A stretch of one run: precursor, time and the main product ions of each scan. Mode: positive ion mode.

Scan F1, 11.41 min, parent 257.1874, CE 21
<peaks>
50.9747; 1,
88.1123; 1,
157.0173; 1,
195.0126; 3,
196.0047; 2,
249.0292; 1,
257.1876; 100
</peaks>

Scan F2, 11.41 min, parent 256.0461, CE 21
<peaks>
88.0757; 6,
125.1073; 8,
194.0092; 61,
256.0461; 100
</peaks>

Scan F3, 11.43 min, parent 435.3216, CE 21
<peaks>
60.8867; 19,
64.9838; 20,
106.0401; 26,
179.0481; 26,
295.6898; 21,
330.8543; 23,
376.9586; 21,
435.3239; 100
</peaks>

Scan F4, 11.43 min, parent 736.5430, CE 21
<peaks>
495.2677; 4,
533.1141; 3,
550.8586; 3,
551.3280; 9,
607.3896; 9,
663.4534; 11,
736.5422; 100
</peaks>

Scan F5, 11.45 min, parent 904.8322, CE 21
<peaks>
102.1276; 100,
103.1311; 33,
281.0518; 17,
299.0613; 14,
341.0180; 13,
355.0691; 20,
359.0290; 20,
429.0893; 21,
566.0798; 12,
577.3488; 12
</peaks>

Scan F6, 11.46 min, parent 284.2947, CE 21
<peaks>
88.0757; 1,
284.2945; 100
</peaks>

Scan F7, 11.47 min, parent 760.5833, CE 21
<peaks>
149.0449; 14,
184.0734; 99,
281.0513; 15,
299.0620; 28,
300.0618; 14,
357.0675; 10,
359.0281; 10,
417.0326; 8,
431.0869; 14,
760.5841; 100
</peaks>

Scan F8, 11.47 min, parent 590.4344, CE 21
<peaks>
102.1275; 100,
102.8479; 19,
221.2532; 19,
458.3006; 21,
472.1949; 20,
590.4304; 48
</peaks>

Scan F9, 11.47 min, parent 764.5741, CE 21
<peaks>
102.1276; 100,
551.3261; 1,
663.4519; 2,
764.5737; 35
</peaks>

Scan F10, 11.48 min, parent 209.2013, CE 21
<peaks>
149.0232; 4,
167.0336; 1,
209.2010; 100
</peaks>

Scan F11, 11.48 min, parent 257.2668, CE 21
<peaks>
153.9078; 1,
170.1012; 1,
195.0127; 3,
196.0053; 1,
210.0391; 1,
257.2668; 100
</peaks>

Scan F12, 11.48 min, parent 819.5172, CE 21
<peaks>
90.9679; 45,
94.0269; 47,
100.0386; 53,
122.8637; 44,
156.1750; 62,
248.1084; 46,
390.1986; 46,
509.9135; 46,
521.4559; 78,
549.4896; 100
</peaks>

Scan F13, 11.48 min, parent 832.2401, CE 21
<peaks>
170.1906; 9,
202.0899; 8,
221.0847; 16,
225.0424; 7,
281.0507; 12,
299.0616; 15,
355.0702; 46,
359.0296; 6,
415.0347; 6,
832.2403; 100
</peaks>

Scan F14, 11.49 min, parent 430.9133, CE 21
<peaks>
60.0808; 5,
64.9775; 14,
98.9842; 6,
158.9640; 100,
198.2142; 3,
201.1457; 3,
203.0697; 3,
288.6893; 4,
357.3454; 3,
430.9142; 19
</peaks>

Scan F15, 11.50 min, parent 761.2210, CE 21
<peaks>
139.0141; 4,
158.9647; 7,
184.0733; 100,
185.0770; 5,
281.0508; 5,
299.0622; 7,
352.8954; 6,
416.0378; 4,
761.2212; 54
</peaks>

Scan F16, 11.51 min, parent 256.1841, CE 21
<peaks>
88.0758; 1,
125.1074; 1,
194.0092; 6,
256.1841; 100
</peaks>

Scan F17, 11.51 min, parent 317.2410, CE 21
<peaks>
102.1277; 100,
205.8554; 9,
271.7798; 10
</peaks>

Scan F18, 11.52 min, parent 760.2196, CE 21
<peaks>
80.9477; 6,
149.0451; 6,
184.0733; 71,
281.0506; 6,
299.0618; 13,
301.0602; 7,
356.0721; 6,
431.0849; 6,
505.1085; 6,
760.2202; 100
</peaks>

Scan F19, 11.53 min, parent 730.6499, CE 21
<peaks>
88.1122; 79,
126.0433; 85,
184.0737; 100,
214.8667; 68,
273.3412; 74,
277.0353; 67,
300.9006; 76,
371.3439; 75,
694.8084; 79
</peaks>

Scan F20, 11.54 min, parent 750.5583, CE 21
<peaks>
88.1120; 100,
551.3268; 1,
607.3896; 2,
663.4504; 1,
750.5583; 59
</peaks>

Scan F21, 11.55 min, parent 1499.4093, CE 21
<peaks>
221.0843; 75,
225.0426; 42,
239.0947; 45,
281.0508; 49,
299.0615; 72,
341.0176; 23,
355.0698; 100,
356.0692; 33,
359.0287; 38,
429.0895; 38
</peaks>

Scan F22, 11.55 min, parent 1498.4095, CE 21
<peaks>
221.0845; 24,
225.0430; 12,
239.0948; 12,
281.0511; 11,
299.0616; 17,
355.0700; 29,
359.0289; 8,
415.0363; 9,
429.0875; 13,
1498.4091; 100
</peaks>

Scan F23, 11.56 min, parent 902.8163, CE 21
<peaks>
121.9914; 9,
144.9568; 9,
162.8699; 8,
184.0735; 10,
186.0275; 7,
326.2560; 7,
444.1523; 7,
584.6461; 9,
585.5833; 8,
902.8216; 100
</peaks>

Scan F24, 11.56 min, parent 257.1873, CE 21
<peaks>
88.0759; 2,
136.1808; 1,
157.9510; 1,
195.0126; 4,
196.0049; 2,
244.1333; 1,
257.1876; 100
</peaks>

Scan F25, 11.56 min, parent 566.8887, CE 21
<peaks>
158.9641; 100,
282.2790; 94,
282.2980; 44,
283.2830; 70,
300.3083; 66,
310.3101; 65,
311.3141; 54,
327.3380; 74,
328.3404; 76,
430.9145; 44
</peaks>

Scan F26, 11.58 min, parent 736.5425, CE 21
<peaks>
86.1077; 2,
88.1123; 4,
108.0817; 3,
126.8338; 3,
263.1245; 3,
524.5687; 2,
551.3276; 10,
607.3897; 15,
663.4518; 11,
736.5420; 100
</peaks>

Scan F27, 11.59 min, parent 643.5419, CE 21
<peaks>
89.0861; 1,
102.1276; 1,
105.0352; 1,
152.8755; 1,
164.1530; 1,
275.1981; 13,
369.3505; 2,
439.1755; 1,
643.5419; 100
</peaks>

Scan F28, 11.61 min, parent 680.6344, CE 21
<peaks>
88.1121; 100,
112.1489; 26,
115.9186; 25,
169.8208; 26,
239.0924; 24,
264.7765; 30,
358.0074; 27,
596.4319; 27
</peaks>

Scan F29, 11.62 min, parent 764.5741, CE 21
<peaks>
102.1277; 100,
607.3905; 1,
663.4552; 1,
764.5740; 40
</peaks>

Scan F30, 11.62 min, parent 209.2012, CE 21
<peaks>
149.0232; 4,
167.0340; 1,
209.2010; 100
</peaks>

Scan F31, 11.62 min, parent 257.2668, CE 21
<peaks>
195.0127; 2,
196.0055; 2,
257.2669; 100
</peaks>

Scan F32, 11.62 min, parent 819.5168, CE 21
<peaks>
102.1278; 65,
133.0849; 72,
156.1748; 100,
160.0932; 66,
177.0682; 55,
185.7902; 55,
238.0878; 69,
429.2385; 84
</peaks>

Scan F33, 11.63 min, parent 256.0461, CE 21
<peaks>
88.0757; 7,
125.1073; 8,
194.0092; 66,
256.0459; 100
</peaks>

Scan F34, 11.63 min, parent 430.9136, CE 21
<peaks>
60.0809; 9,
62.9449; 3,
64.9775; 12,
87.8729; 3,
98.9842; 5,
105.0118; 3,
158.9641; 100,
208.9534; 3,
220.0321; 3,
430.9163; 14
</peaks>

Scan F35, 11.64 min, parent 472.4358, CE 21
<peaks>
58.9756; 65,
102.1277; 100,
139.1665; 58,
145.0059; 63,
271.9275; 62,
301.1755; 58,
332.2335; 68,
414.2693; 70
</peaks>

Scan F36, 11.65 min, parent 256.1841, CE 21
<peaks>
88.0757; 1,
194.0093; 5,
256.1841; 100
</peaks>

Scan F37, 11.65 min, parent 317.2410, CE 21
<peaks>
53.9433; 12,
79.0220; 10,
94.9692; 11,
96.9318; 11,
102.1277; 100,
189.2116; 11,
213.7538; 11
</peaks>

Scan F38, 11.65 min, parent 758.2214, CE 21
<peaks>
184.0732; 9,
281.0501; 16,
299.0617; 32,
341.0187; 7,
355.0705; 12,
359.0291; 16,
415.0356; 11,
429.0883; 13,
503.1076; 12,
758.2206; 100
</peaks>

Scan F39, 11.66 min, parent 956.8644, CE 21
<peaks>
102.1277; 100,
139.0354; 6,
184.0738; 11,
186.1297; 6,
195.8088; 6,
263.2860; 7,
336.7980; 6,
565.6703; 7,
615.3109; 6,
956.8723; 52
</peaks>

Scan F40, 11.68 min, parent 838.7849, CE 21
<peaks>
104.9730; 2,
158.9640; 8,
176.9834; 2,
394.4083; 2,
430.9132; 6,
480.8845; 2,
480.9281; 2,
703.9453; 2,
838.7855; 100
</peaks>

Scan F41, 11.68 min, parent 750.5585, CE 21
<peaks>
88.1120; 100,
607.3903; 2,
663.4536; 2,
750.5580; 55
</peaks>

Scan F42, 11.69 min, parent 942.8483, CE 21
<peaks>
116.9752; 15,
157.1555; 17,
236.7354; 15,
243.2681; 15,
267.0547; 16,
321.7757; 16,
388.8690; 16,
594.9921; 15,
754.0078; 15,
942.8509; 100
</peaks>

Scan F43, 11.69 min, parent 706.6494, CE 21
<peaks>
184.0736; 100,
271.2666; 58,
290.8076; 54,
323.8124; 59,
533.1150; 67
</peaks>

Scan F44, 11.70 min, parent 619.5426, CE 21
<peaks>
95.9651; 1,
102.1278; 1,
152.8911; 1,
205.0003; 1,
251.1982; 11,
406.3157; 2,
619.5421; 100
</peaks>

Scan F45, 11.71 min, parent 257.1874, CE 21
<peaks>
71.0466; 1,
143.9579; 1,
153.8708; 1,
181.0728; 1,
195.0127; 4,
202.0886; 2,
241.8119; 1,
257.1877; 100
</peaks>

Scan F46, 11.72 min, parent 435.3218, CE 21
<peaks>
58.6494; 32,
60.7205; 31,
72.4806; 29,
77.8402; 30,
87.5071; 29,
100.3676; 31,
129.2543; 30,
359.2066; 33,
396.5713; 29,
435.3256; 100
</peaks>

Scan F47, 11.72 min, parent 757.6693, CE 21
<peaks>
149.0450; 29,
221.0846; 18,
281.0518; 46,
299.0620; 77,
355.0703; 37,
359.0294; 46,
415.0374; 35,
429.0881; 38,
503.1053; 23,
757.6686; 100
</peaks>

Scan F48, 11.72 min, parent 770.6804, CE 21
<peaks>
116.9464; 8,
158.9644; 10,
184.0728; 10,
308.9590; 8,
387.1806; 9,
736.3047; 9,
770.6807; 100
</peaks>

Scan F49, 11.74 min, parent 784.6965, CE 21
<peaks>
88.1121; 100,
90.0079; 3,
116.0284; 3,
184.0736; 5,
530.9575; 3,
748.7758; 3,
784.6952; 15
</peaks>

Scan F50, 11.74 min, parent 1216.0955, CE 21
<peaks>
251.1977; 10,
337.7796; 3,
376.7792; 4,
445.7181; 4,
464.5110; 3,
501.0941; 3,
619.5416; 100,
620.5445; 11,
796.1862; 3,
1216.0929; 36
</peaks>

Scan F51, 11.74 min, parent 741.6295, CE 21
<peaks>
122.0334; 87,
166.0122; 86,
168.9189; 95,
187.2338; 83,
220.2219; 80,
311.2704; 84,
358.7966; 77,
395.1735; 100,
566.4333; 84
</peaks>

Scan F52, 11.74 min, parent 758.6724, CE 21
<peaks>
149.0451; 24,
184.0736; 44,
221.0840; 22,
281.0509; 56,
299.0617; 100,
355.0702; 38,
359.0285; 49,
415.0363; 43,
429.0892; 30,
503.1054; 37
</peaks>

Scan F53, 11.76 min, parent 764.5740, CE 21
<peaks>
102.1277; 100,
551.3291; 1,
663.4533; 1,
764.5742; 38
</peaks>

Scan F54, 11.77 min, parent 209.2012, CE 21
<peaks>
149.0232; 5,
209.2010; 100
</peaks>

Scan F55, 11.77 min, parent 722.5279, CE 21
<peaks>
292.9512; 3,
495.2652; 11,
551.3281; 24,
552.3287; 3,
607.3903; 35,
663.4521; 31,
722.5256; 100
</peaks>

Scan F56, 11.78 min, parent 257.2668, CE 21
<peaks>
51.9634; 1,
195.0127; 2,
196.0053; 1,
246.1145; 1,
257.2668; 100
</peaks>

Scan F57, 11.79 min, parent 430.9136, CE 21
<peaks>
60.0809; 7,
64.9775; 12,
148.9992; 4,
158.9640; 100,
208.9530; 5,
220.7713; 3,
260.0126; 3,
270.0918; 4,
361.0253; 3,
430.9136; 14
</peaks>

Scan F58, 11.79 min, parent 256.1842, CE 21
<peaks>
88.0758; 1,
125.1073; 1,
194.0092; 5,
256.1839; 100
</peaks>

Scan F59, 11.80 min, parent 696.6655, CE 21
<peaks>
74.0964; 100,
105.8673; 14,
147.1143; 14,
151.1138; 15,
158.9643; 22,
271.0059; 15,
311.2943; 33,
327.2301; 37,
328.2334; 29,
489.7946; 15
</peaks>

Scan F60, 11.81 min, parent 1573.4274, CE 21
<peaks>
221.0843; 99,
225.0427; 58,
239.0949; 43,
281.0513; 58,
299.0614; 72,
355.0699; 100,
356.0705; 45,
359.0285; 39,
415.0354; 25,
429.0886; 48
</peaks>

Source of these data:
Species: Homo sapiens; human cytomegalovirus
Acquired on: Thermo Orbitrap Exploris 240
Method: positive mode, reversed phase C18
Material: cultured primary fibroblast cells
Strain: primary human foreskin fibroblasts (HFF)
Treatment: HCMV infection with vehicle (water)
Time: 72 hours post infection
Sample: dna synthesis inhibtor: H20 Time
Project: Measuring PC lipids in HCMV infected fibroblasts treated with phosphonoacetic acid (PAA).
